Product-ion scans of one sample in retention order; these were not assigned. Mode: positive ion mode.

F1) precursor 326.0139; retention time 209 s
MZ         abundance
244.011    1.000
184.938    0.837
206.055    0.334
228.037    0.303
168.964    0.159
146.982    0.045
266.941    0.045
162.050    0.044
206.919    0.043

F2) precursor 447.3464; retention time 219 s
MZ         abundance
387.966    1.000
289.099    0.422
429.209    0.319
438.283    0.303
430.217    0.279
141.038    0.221
431.140    0.220
403.101    0.169
317.188    0.159
243.969    0.140
387.296    0.109
318.286    0.095
425.126    0.092
242.001    0.088
99.095     0.087
416.440    0.077
224.156    0.073
388.950    0.072
415.146    0.070
226.168    0.069
319.144    0.068
300.078    0.065
411.379    0.061
369.174    0.060
332.004    0.054
283.732    0.050
307.122    0.050
349.107    0.046
409.050    0.045
357.118    0.044
200.899    0.044
326.308    0.042
342.176    0.042
360.085    0.040
280.089    0.040
386.230    0.040

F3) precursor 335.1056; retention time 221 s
MZ         abundance
159.975    1.000
176.018    0.635
335.102    0.606
317.089    0.202
217.032    0.169
326.179    0.074
303.075    0.063
312.725    0.061
291.052    0.058
215.179    0.053
289.229    0.046
208.091    0.046
216.166    0.044
235.006    0.037
261.092    0.031
206.076    0.026
257.135    0.024
246.174    0.023
181.982    0.022
306.181    0.021
193.149    0.021
249.957    0.021

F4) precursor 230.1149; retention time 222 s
MZ         abundance
212.148    1.000
198.163    0.480
142.060    0.381
202.094    0.131
141.026    0.125
131.050    0.117
213.224    0.111
116.097    0.104
119.047    0.069
115.078    0.049
116.999    0.047
182.090    0.044
171.062    0.039
174.201    0.038
187.977    0.036
184.073    0.036
123.016    0.034
172.223    0.033
146.834    0.029
89.073     0.025
160.088    0.025
128.120    0.025
142.963    0.024
203.003    0.023
210.137    0.022

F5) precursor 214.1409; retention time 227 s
MZ         abundance
196.117    1.000
158.049    0.750
197.016    0.708
186.137    0.176
198.062    0.148
182.196    0.111
179.127    0.103
152.032    0.086
144.155    0.059
116.151    0.056
113.098    0.053
152.922    0.037
154.191    0.036

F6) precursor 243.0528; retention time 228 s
MZ         abundance
197.964    1.000
226.178    0.636
173.092    0.452
123.115    0.293
230.195    0.278
232.235    0.269
155.952    0.266
119.062    0.263
137.170    0.261
124.919    0.242

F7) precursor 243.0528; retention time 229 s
MZ         abundance
225.081    1.000
169.095    0.262
197.988    0.257
199.020    0.249
144.942    0.202
225.999    0.198
160.932    0.178
79.013     0.176
224.173    0.169
207.166    0.161
197.074    0.156
157.126    0.135
211.014    0.115
183.098    0.103
215.054    0.099
147.099    0.083
120.913    0.065
140.913    0.064
84.039     0.060
169.908    0.056
180.943    0.049
143.107    0.045
155.205    0.045
114.984    0.042
110.918    0.041
184.039    0.037
184.958    0.033
156.191    0.033
177.109    0.032
208.186    0.032
154.202    0.029

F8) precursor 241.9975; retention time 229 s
MZ         abundance
241.998    1.000
198.112    0.031
224.127    0.017
160.034    0.015
219.054    0.014
224.163    0.012
144.102    0.010
220.986    0.008
151.890    0.008
155.152    0.008
91.995     0.007

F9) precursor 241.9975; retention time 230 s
MZ         abundance
224.124    1.000
225.128    0.782
198.192    0.329
154.163    0.277
182.094    0.205
112.010    0.193
128.171    0.178
160.051    0.176
185.138    0.172
171.169    0.152
196.235    0.129
199.045    0.102
210.195    0.099
137.034    0.098
197.150    0.083
130.959    0.078
139.114    0.075
175.042    0.057
132.042    0.057
223.248    0.055
188.231    0.055
213.123    0.054
180.965    0.053
114.105    0.046
170.103    0.042
211.943    0.035
173.104    0.035
195.176    0.034
210.851    0.032
140.044    0.030
135.018    0.029
149.006    0.026

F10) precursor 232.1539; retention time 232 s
MZ         abundance
214.004    1.000
172.978    0.740
215.043    0.233
201.102    0.167
85.015     0.148
200.195    0.131
149.922    0.127
157.168    0.106
196.950    0.104
222.799    0.071
145.118    0.063
143.047    0.062
204.098    0.057
198.067    0.057
171.925    0.048
147.042    0.039
174.105    0.039
186.066    0.039
189.023    0.038
78.947     0.034
159.092    0.027
136.011    0.025

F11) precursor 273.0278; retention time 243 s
MZ         abundance
161.027    1.000
179.078    0.344
255.145    0.185
146.983    0.104
201.123    0.058
229.073    0.057
256.208    0.052
245.273    0.047
177.162    0.029
241.070    0.027
113.042    0.026
157.127    0.026
175.140    0.025
203.221    0.024
227.249    0.023
161.869    0.022
168.941    0.020

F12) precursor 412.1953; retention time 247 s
MZ         abundance
394.112    1.000
352.933    0.904
395.146    0.632
370.206    0.432
225.114    0.344
366.203    0.302
325.234    0.275
367.912    0.258
354.058    0.139
128.044    0.131
327.963    0.124
380.107    0.122
283.006    0.109
369.155    0.093
358.435    0.086
238.119    0.086
322.179    0.082
404.853    0.081
313.103    0.078
216.065    0.076
377.270    0.070
350.035    0.070
342.162    0.068
327.052    0.065
213.189    0.062
371.098    0.062
345.089    0.061
265.083    0.059
354.921    0.059
351.160    0.058
337.069    0.056
390.028    0.054
376.127    0.053
349.321    0.050
197.081    0.049
323.252    0.049

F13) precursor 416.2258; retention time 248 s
MZ         abundance
398.135    1.000
399.169    0.826
370.248    0.584
384.137    0.259
287.111    0.219
128.051    0.211
380.289    0.209
344.289    0.206
316.366    0.189
371.148    0.174
381.175    0.161
342.414    0.149
407.668    0.136
188.142    0.130
276.172    0.117
353.173    0.117
267.827    0.116
246.117    0.114
341.096    0.110
286.018    0.106
296.113    0.106
282.166    0.101
207.126    0.101
258.158    0.099
353.973    0.095
357.857    0.094
270.012    0.092
394.178    0.091
372.071    0.089
288.041    0.084
251.004    0.083
312.014    0.082
332.323    0.081
302.027    0.079
225.950    0.075
328.079    0.074

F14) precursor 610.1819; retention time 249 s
MZ         abundance
355.070    1.000
221.084    0.310
285.009    0.302
299.062    0.173
149.045    0.161
281.051    0.151
400.984    0.114
239.095    0.107
415.038    0.080
267.000    0.044
344.978    0.042
418.996    0.040
167.055    0.031
489.055    0.023

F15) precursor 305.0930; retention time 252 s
MZ         abundance
273.054    1.000
244.997    0.961
287.133    0.880
259.190    0.142
261.043    0.137
288.082    0.098
195.147    0.085
246.117    0.078
189.039    0.078
193.125    0.061
179.129    0.060
235.180    0.056
201.018    0.056
269.107    0.053
243.122    0.050
277.917    0.047
264.066    0.046
263.234    0.046
198.950    0.045
151.140    0.043
211.126    0.043
249.214    0.042
270.118    0.039
168.885    0.039
274.191    0.037
204.177    0.037
207.017    0.035
168.112    0.035
237.165    0.033
233.084    0.033
186.028    0.031
175.193    0.030
144.989    0.028
154.806    0.027
185.151    0.026
175.920    0.025

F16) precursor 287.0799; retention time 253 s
MZ         abundance
177.043    1.000
269.148    0.601
226.919    0.231
243.107    0.166
270.185    0.117
255.153    0.081
196.014    0.072
241.157    0.068
186.843    0.052
229.119    0.049
259.178    0.044
231.249    0.041
215.135    0.040
199.160    0.036
205.011    0.035
228.034    0.035
225.113    0.034
245.170    0.031
217.119    0.031
155.088    0.024
177.865    0.023
243.911    0.020

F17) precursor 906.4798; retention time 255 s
MZ         abundance
743.402    1.000
725.445    0.258
429.051    0.166
888.511    0.114
707.482    0.087
689.388    0.084
355.129    0.073
267.122    0.058
671.409    0.054
870.077    0.054
819.492    0.037
897.387    0.037
744.433    0.035
635.270    0.034
776.893    0.033
884.391    0.033
812.172    0.033
333.351    0.032
405.299    0.032
315.131    0.032
551.396    0.031
632.200    0.028
250.969    0.028
742.014    0.027
805.002    0.026
808.160    0.025
505.433    0.025
423.149    0.025
604.844    0.024
895.797    0.023
357.201    0.022
339.132    0.022
437.462    0.021

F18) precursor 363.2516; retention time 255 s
MZ         abundance
217.998    1.000
236.107    0.834
149.023    0.776
136.062    0.343
235.075    0.254
128.071    0.195
130.087    0.182
305.095    0.175
363.256    0.155
144.927    0.134
302.154    0.124
215.965    0.122
229.978    0.122
105.034    0.104
171.991    0.101
346.057    0.097
165.044    0.090
216.948    0.086
180.893    0.083
322.855    0.080
168.964    0.079
245.073    0.071
263.266    0.065
157.178    0.061
153.105    0.060
284.148    0.060
317.188    0.060
345.178    0.059
90.910     0.058
116.936    0.054
106.891    0.052

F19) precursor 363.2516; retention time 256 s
MZ         abundance
247.019    1.000
305.018    0.309
99.130     0.210
346.038    0.198
345.183    0.192
265.167    0.156
276.093    0.134
149.016    0.123
319.027    0.116
206.987    0.036
230.026    0.034
275.281    0.032
320.069    0.030
259.036    0.026
236.119    0.025
217.037    0.024
244.088    0.022
303.949    0.022

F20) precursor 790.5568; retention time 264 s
MZ         abundance
605.540    1.000
772.396    0.504
746.663    0.141
732.082    0.135
522.887    0.081
730.972    0.075
661.061    0.074
742.757    0.068
744.493    0.068
485.305    0.065
643.827    0.064
636.480    0.064
407.890    0.059
747.688    0.054
595.123    0.052
481.425    0.051
686.227    0.051
606.151    0.051
584.397    0.051
774.479    0.049
754.521    0.048
768.131    0.047
677.608    0.047
716.282    0.046
671.422    0.045
578.269    0.045
476.423    0.045
736.512    0.042
603.892    0.041
733.307    0.038
676.787    0.038
777.380    0.034
259.168    0.034
763.417    0.033
343.330    0.031
527.212    0.027

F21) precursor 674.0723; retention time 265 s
MZ         abundance
277.012    1.000
323.019    0.908
369.005    0.276
222.936    0.226
279.028    0.164
295.022    0.119
322.986    0.119
219.978    0.110
324.008    0.106
162.993    0.105
249.017    0.104
305.974    0.098
192.967    0.085
251.033    0.077
235.985    0.058
142.032    0.058
306.981    0.053
370.014    0.051
245.059    0.050
266.990    0.050
293.974    0.033
350.993    0.031
248.976    0.029
170.027    0.029
208.998    0.024
351.977    0.023
247.968    0.022
165.007    0.021

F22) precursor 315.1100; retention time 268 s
MZ         abundance
297.198    1.000
283.153    0.734
270.990    0.645
298.352    0.501
227.062    0.490
241.181    0.414
258.828    0.329
187.190    0.310
117.077    0.293
257.114    0.254
271.812    0.208
305.735    0.179
269.175    0.167
255.234    0.164
230.052    0.143
273.181    0.140
193.100    0.127
253.142    0.117
197.118    0.112
293.310    0.110
233.184    0.107
226.168    0.102
299.814    0.101
216.987    0.093
215.137    0.087
203.113    0.087
245.266    0.087
237.147    0.087
280.138    0.087
243.195    0.075
121.088    0.072
184.109    0.069
200.103    0.068
195.091    0.068
157.024    0.067
161.087    0.059

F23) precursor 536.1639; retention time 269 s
MZ         abundance
299.062    1.000
281.051    0.894
149.045    0.637
415.037    0.459
344.977    0.271
359.028    0.176
221.084    0.143
167.055    0.126
223.063    0.112
341.017    0.108
239.095    0.067
147.066    0.058
326.967    0.044
503.112    0.043
225.043    0.040
355.072    0.033
297.083    0.025
478.660    0.021

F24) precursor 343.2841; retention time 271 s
MZ         abundance
231.138    1.000
201.067    0.821
240.270    0.744
243.062    0.711
325.231    0.612
119.046    0.256
212.908    0.220
311.172    0.201
227.133    0.192
299.114    0.192
255.178    0.190
326.121    0.176
197.026    0.168
199.148    0.147
307.232    0.141
284.986    0.136
297.161    0.131
308.188    0.114
269.219    0.107
197.906    0.104
301.049    0.098
283.244    0.094
101.043    0.088
273.199    0.081
216.123    0.075
228.029    0.067
287.114    0.066
178.879    0.065
336.952    0.063
143.040    0.061
241.094    0.060
253.895    0.058
194.128    0.058
185.981    0.056
138.176    0.056
316.068    0.055

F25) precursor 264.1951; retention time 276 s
MZ         abundance
246.137    1.000
247.133    0.151
228.148    0.053
205.050    0.027
206.232    0.023
165.120    0.022
201.078    0.022
232.205    0.021

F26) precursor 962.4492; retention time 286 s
MZ         abundance
900.451    1.000
737.366    0.818
944.444    0.385
882.441    0.358
822.399    0.151
719.360    0.105
739.377    0.086
781.350    0.086
755.380    0.066
960.646    0.056
392.355    0.056
531.699    0.055
803.033    0.055
227.226    0.055
657.428    0.053
304.896    0.052
155.881    0.050
502.304    0.049
132.873    0.048
203.006    0.046
222.764    0.045

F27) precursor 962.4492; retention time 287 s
MZ         abundance
944.483    1.000
799.448    0.275
737.406    0.104
900.433    0.094
945.535    0.056
781.546    0.047
801.450    0.046
755.519    0.039
884.086    0.031
884.701    0.028
866.505    0.027
800.489    0.025
926.262    0.021

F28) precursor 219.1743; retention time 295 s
MZ         abundance
159.066    1.000
145.098    0.634
201.127    0.587
163.135    0.524
175.125    0.464
201.945    0.326
176.994    0.305
187.090    0.291
177.851    0.254
160.996    0.181
203.233    0.151
156.893    0.144
173.053    0.130
149.094    0.113
191.073    0.103
175.835    0.096
136.920    0.088
182.886    0.072
174.116    0.054

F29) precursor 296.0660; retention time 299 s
MZ         abundance
236.950    1.000
104.094    0.947
278.120    0.511
279.204    0.344
236.035    0.260
192.091    0.161
264.141    0.067
226.277    0.051
263.039    0.044
254.189    0.039
250.146    0.036
239.169    0.033
191.115    0.032
223.000    0.031
220.089    0.031
106.986    0.028
207.988    0.027
260.947    0.025
234.983    0.022
252.163    0.022
198.220    0.021
156.102    0.021
164.139    0.021

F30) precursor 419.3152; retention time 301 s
MZ         abundance
275.076    1.000
293.162    0.492
127.048    0.423
148.921    0.125
401.118    0.116
402.177    0.111
360.023    0.063
374.952    0.053
375.956    0.052
403.037    0.030
222.912    0.030
374.079    0.027
377.092    0.026
361.111    0.024
387.211    0.022
245.974    0.022
318.053    0.022
359.109    0.021
261.219    0.021
289.236    0.020

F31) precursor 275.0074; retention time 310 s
MZ         abundance
258.098    1.000
243.040    0.176
163.020    0.147
171.106    0.093
219.117    0.060
207.139    0.059
173.129    0.059
177.081    0.057
233.184    0.046
151.051    0.044
233.953    0.041
198.953    0.040
239.036    0.040
155.092    0.040
123.082    0.039
244.775    0.039
213.206    0.038
215.220    0.037
229.062    0.034
242.111    0.032
258.792    0.031
153.180    0.030
130.111    0.029
165.031    0.024
223.217    0.023
187.200    0.023
161.022    0.022
180.984    0.020

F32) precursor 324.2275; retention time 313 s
MZ         abundance
254.095    1.000
212.102    0.718
256.060    0.236
306.074    0.115
210.149    0.114
280.199    0.100
186.012    0.081
306.975    0.054
142.014    0.034
238.152    0.034
292.140    0.024

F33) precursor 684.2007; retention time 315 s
MZ         abundance
359.028    1.000
355.070    0.654
341.017    0.635
221.084    0.423
429.088    0.345
225.042    0.344
149.045    0.338
299.061    0.181
285.009    0.171
400.982    0.144
239.095    0.140
281.052    0.123
167.055    0.080
418.995    0.079
475.004    0.054
207.032    0.048
223.064    0.044
415.037    0.044
309.102    0.040
489.055    0.038
141.919    0.038
295.096    0.034
613.056    0.033
203.000    0.033
203.878    0.033
309.268    0.033
542.071    0.033
321.859    0.033
394.797    0.032
252.253    0.031
126.018    0.030
172.846    0.029
102.069    0.029

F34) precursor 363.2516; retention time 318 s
MZ         abundance
247.121    1.000
345.137    0.289
99.021     0.262
148.998    0.236
265.182    0.209
346.165    0.200
275.245    0.100
276.077    0.074
318.981    0.071
331.106    0.049
246.144    0.045
281.042    0.036
303.021    0.033
305.109    0.031
261.242    0.028
322.888    0.027

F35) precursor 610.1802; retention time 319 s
MZ         abundance
355.070    1.000
221.084    0.220
299.061    0.120
285.009    0.107
281.051    0.104
149.045    0.091
415.037    0.090
239.094    0.081
400.984    0.058
418.995    0.036
489.053    0.026

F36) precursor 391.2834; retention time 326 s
MZ         abundance
279.088    1.000
148.930    0.835
113.065    0.298
260.997    0.261
166.932    0.180
347.186    0.044
374.132    0.039
373.068    0.026
192.999    0.023

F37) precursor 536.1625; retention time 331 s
MZ         abundance
299.061    1.000
281.051    0.910
149.045    0.683
415.036    0.472
344.976    0.273
359.028    0.164
221.084    0.149
341.018    0.116
223.064    0.113
167.055    0.100
326.965    0.094
239.095    0.062
225.042    0.052
147.065    0.048
355.068    0.033

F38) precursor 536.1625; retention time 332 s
MZ         abundance
519.090    1.000
503.077    0.378
280.975    0.216

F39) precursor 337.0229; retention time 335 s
MZ         abundance
319.174    1.000
281.033    0.536
162.973    0.343
293.079    0.227
219.249    0.219
83.088     0.213
294.242    0.167
307.116    0.163
250.188    0.135
175.051    0.124
217.216    0.124
320.202    0.113
301.165    0.093
266.277    0.084
159.066    0.079
291.271    0.078
211.088    0.074
151.041    0.069
254.986    0.069
197.034    0.067
227.088    0.065
241.202    0.060
277.158    0.059
257.160    0.058
258.150    0.055
231.177    0.055
239.059    0.055
226.254    0.052
249.047    0.052
305.086    0.047
132.970    0.046
225.271    0.044
116.989    0.043
261.247    0.043
232.105    0.042
161.031    0.041

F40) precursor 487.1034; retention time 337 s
MZ         abundance
469.122    1.000
443.109    0.183
412.139    0.152
478.415    0.151
425.008    0.142
451.136    0.129
431.116    0.125
470.346    0.123
185.151    0.123
184.138    0.118
427.008    0.112
429.187    0.110
401.978    0.098
384.330    0.097
386.238    0.096
397.418    0.084
339.150    0.079
367.253    0.073
413.244    0.072
452.443    0.070
357.180    0.065
354.982    0.063
407.069    0.062
371.181    0.055
222.166    0.052
442.273    0.051
276.212    0.051
427.998    0.050
484.018    0.047
424.063    0.047
398.160    0.046
303.066    0.044
224.035    0.044
399.293    0.043
415.213    0.042
441.044    0.040

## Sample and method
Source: Homo sapiens
MS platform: LTQ Orbitrap Velos
Preparation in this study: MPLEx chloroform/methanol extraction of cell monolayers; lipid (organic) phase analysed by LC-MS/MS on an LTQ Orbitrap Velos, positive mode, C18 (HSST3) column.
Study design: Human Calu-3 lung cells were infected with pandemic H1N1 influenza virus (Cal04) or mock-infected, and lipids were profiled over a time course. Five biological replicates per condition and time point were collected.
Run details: material: cultured lung cells, lipid extract; time: 36 h; strain: Calu-3; treatment: mock infection; method: lipidomics LC-MS/MS, positive mode, C18 column, LTQ Orbitrap Velos; extract: MPLEx chloroform/methanol, organic phase (lipids)
Title: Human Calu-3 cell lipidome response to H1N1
